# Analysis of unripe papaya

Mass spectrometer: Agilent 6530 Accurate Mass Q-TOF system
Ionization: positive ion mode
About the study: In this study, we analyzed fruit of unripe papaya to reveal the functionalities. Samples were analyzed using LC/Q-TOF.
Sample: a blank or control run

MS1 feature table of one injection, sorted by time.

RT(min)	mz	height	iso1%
36.16	424.355	1.5e3	-
36.16	424.283	1.4e3	-
36.16	669.621	1.3e3	-
36.17	218.211	2.1e3	-
36.18	274.274	2.1e3	-
36.18	572.436	2.1e3	-
36.20	383.333	1.4e3	-
36.20	672.523	1.8e3	-
36.21	528.414	1.9e3	-
36.21	228.194	1.3e3	-
36.22	158.963	1.3e3	-
36.22	274.273	1.8e3	-
36.23	424.284	1.4e3	-
36.23	308.279	1.4e3	-
36.24	158.964	1.3e3	-
36.24	408.310	1.9e3	-
36.24	424.359	1.5e3	-
36.24	401.340	1.5e3	-
36.25	383.329	1.4e3	-
36.29	408.310	1.8e3	-
36.30	452.392	1.2e3	-
36.31	226.181	1.4e3	-
36.32	226.178	1.4e3	-
36.32	642.496	1.4e3	-
36.32	246.242	1.3e3	-
36.33	427.380	2.4e3	-
36.34	408.355	1.3e3	-
36.35	490.395	1.4e3	-
36.35	468.389	1.3e3	-
36.38	694.142	2.3e3	-
36.40	424.280	1.6e3	-
36.42	408.362	1.4e3	-
36.42	408.308	2.3e3	-
36.42	424.353	1.5e3	-
36.42	149.023	1.2e3	-
36.43	585.476	1.6e3	-
36.44	748.037	1.8e3	-
36.44	403.233	1.5e3	-
36.44	308.277	1.3e3	-
36.45	144.982	1.2e3	-
36.45	572.435	2.2e3	-
36.46	506.376	1.3e3	-
36.46	452.392	1.3e3	-
36.47	228.195	1.7e3	-
36.47	408.364	1.2e3	-
36.48	424.283	1.3e3	-
36.49	336.310	1.3e3	-
36.49	228.198	1.5e3	-
36.49	616.459	1.4e3	-
36.49	246.242	1.2e3	-
36.51	924.014	2.4e3	-
36.51	752.565	1.3e3	-
36.51	541.449	1.3e3	-
36.52	274.273	2.1e3	-
36.52	424.360	1.3e3	-
36.53	218.211	1.8e3	-
36.54	149.024	1.2e3	-
36.54	418.361	1.2e3	-
36.55	158.964	1.5e3	-
36.55	408.309	2.2e3	-
36.55	424.357	1.5e3	-
36.56	274.275	1.9e3	-
36.56	468.390	1.3e3	-
36.57	401.341	1.8e3	-
36.57	380.332	1.4e3	-
36.58	333.281	1.4e3	-
36.58	403.237	1.3e3	-
36.60	218.209	1.6e3	-
36.60	497.421	1.7e3	-
36.61	239.134	1.7e3	-
36.62	528.410	2.4e3	-
36.62	497.426	1.4e3	-
36.62	660.489	1.2e3	-
36.63	616.463	1.8e3	-
36.64	274.274	1.9e3	-
36.64	486.388	1.4e3	-
36.65	158.964	1.7e3	-
36.65	418.371	1.3e3	-
36.66	208.167	1.3e3	-
36.67	424.283	1.7e3	-
36.68	227.178	1.5e3	-
36.69	486.391	1.9e3	-
36.69	391.289	1.8e3	-
36.69	244.189	1.7e3	-
36.71	418.366	1.4e3	-
36.71	668.614	1.4e3	-
36.71	556.431	1.2e3	-
36.71	748.043	1.5e3	-
36.71	424.359	1.4e3	-
36.71	149.023	1.3e3	-
36.72	391.282	1.9e3	-
36.72	668.618	1.6e3	-
36.73	440.354	2.2e3	-
36.73	239.130	1.9e3	-
36.74	391.333	1.7e3	-
36.74	486.385	1.3e3	-
36.74	218.209	1.5e3	-
36.75	308.279	1.3e3	-
36.77	418.361	1.4e3	-
36.77	403.232	1.6e3	-
36.78	193.146	1.2e3	-
36.78	365.341	1.6e3	-
36.78	424.358	1.5e3	-
36.79	347.312	1.8e3	-
36.80	274.273	1.9e3	-
36.80	347.317	1.7e3	-
36.80	369.430	1.4e3	-
36.81	218.212	1.7e3	-
36.81	333.281	1.4e3	-
36.81	383.330	2.2e3	-
36.82	369.426	1.8e3	-
36.82	163.130	1.2e3	-
36.83	239.129	2.0e3	-
36.83	424.285	1.3e3	-
36.84	924.013	2.5e3	-
36.84	506.376	1.3e3	-
36.84	328.319	1.2e3	-
36.85	239.131	2.1e3	-
36.85	303.289	1.3e3	-
36.85	163.074	1.8e3	-
36.86	246.242	1.3e3	-
36.86	391.285	2.3e3	-
36.86	452.389	1.5e3	-
36.90	528.411	2.1e3	-
36.91	436.350	1.7e3	-
36.91	458.335	1.3e3	-
36.91	218.210	1.7e3	-
36.91	452.394	1.3e3	-
36.92	408.308	2.2e3	-
36.92	399.328	1.3e3	-
36.92	504.389	1.2e3	-
36.93	218.212	1.5e3	-
36.93	694.142	2.3e3	-
36.93	274.274	2.1e3	-
36.93	748.037	1.9e3	-
36.94	424.283	1.5e3	-
36.94	424.359	1.3e3	-
36.95	399.321	1.8e3	-
36.95	473.304	1.5e3	-
36.95	528.410	2.1e3	-
36.97	418.362	2.2e3	-
36.98	364.338	1.5e3	-
36.98	424.283	1.7e3	-
36.98	227.174	1.2e3	-
36.99	401.340	2.3e3	-
36.99	486.389	1.7e3	-
37.05	391.284	1.9e3	-
37.06	572.435	1.9e3	-
37.11	333.280	1.6e3	-
37.11	246.241	1.3e3	-
37.13	408.310	2.1e3	-
37.13	239.132	2.0e3	-
37.14	424.358	1.4e3	-
37.15	391.289	2.0e3	-
37.16	468.389	1.4e3	-
37.16	315.267	1.2e3	-
37.21	616.461	1.7e3	-
37.22	333.281	1.8e3	-
37.22	452.392	1.3e3	-
37.22	383.330	2.4e3	-
37.22	239.130	2.3e3	-
37.22	444.401	1.3e3	-
37.24	663.452	1.2e3	-
37.25	308.279	1.2e3	-
37.25	391.284	2.2e3	31
37.25	228.195	2.1e3	-
37.29	333.281	1.4e3	-
37.29	506.376	1.4e3	-
37.32	115.086	2.2e3	-
37.32	158.964	1.7e3	-
37.34	468.386	1.3e3	-
37.35	418.362	1.6e3	-
37.35	384.338	1.4e3	-
37.36	420.317	1.2e3	-
37.37	391.286	1.6e3	-
37.38	228.196	1.6e3	-
37.38	158.964	1.7e3	-
37.38	460.365	1.4e3	-
37.38	506.372	1.2e3	-
37.39	239.129	1.7e3	-
37.42	333.280	1.3e3	-
37.42	748.039	1.7e3	-
37.43	427.379	2.5e3	-
37.43	391.283	2.2e3	-
37.44	246.241	1.3e3	-
37.45	226.180	1.3e3	-
37.45	424.357	1.5e3	-
37.46	528.413	1.7e3	-
37.47	380.335	1.2e3	-
37.47	142.098	1.2e3	-
37.48	403.232	1.7e3	-
37.49	246.244	1.2e3	-
37.50	218.211	2.0e3	-
37.51	518.404	2.5e3	-
37.51	239.128	1.9e3	-
37.51	274.275	1.7e3	-
37.51	419.318	2.1e3	-
37.53	391.286	2.2e3	-
37.53	748.037	1.8e3	-
37.55	424.282	1.6e3	-
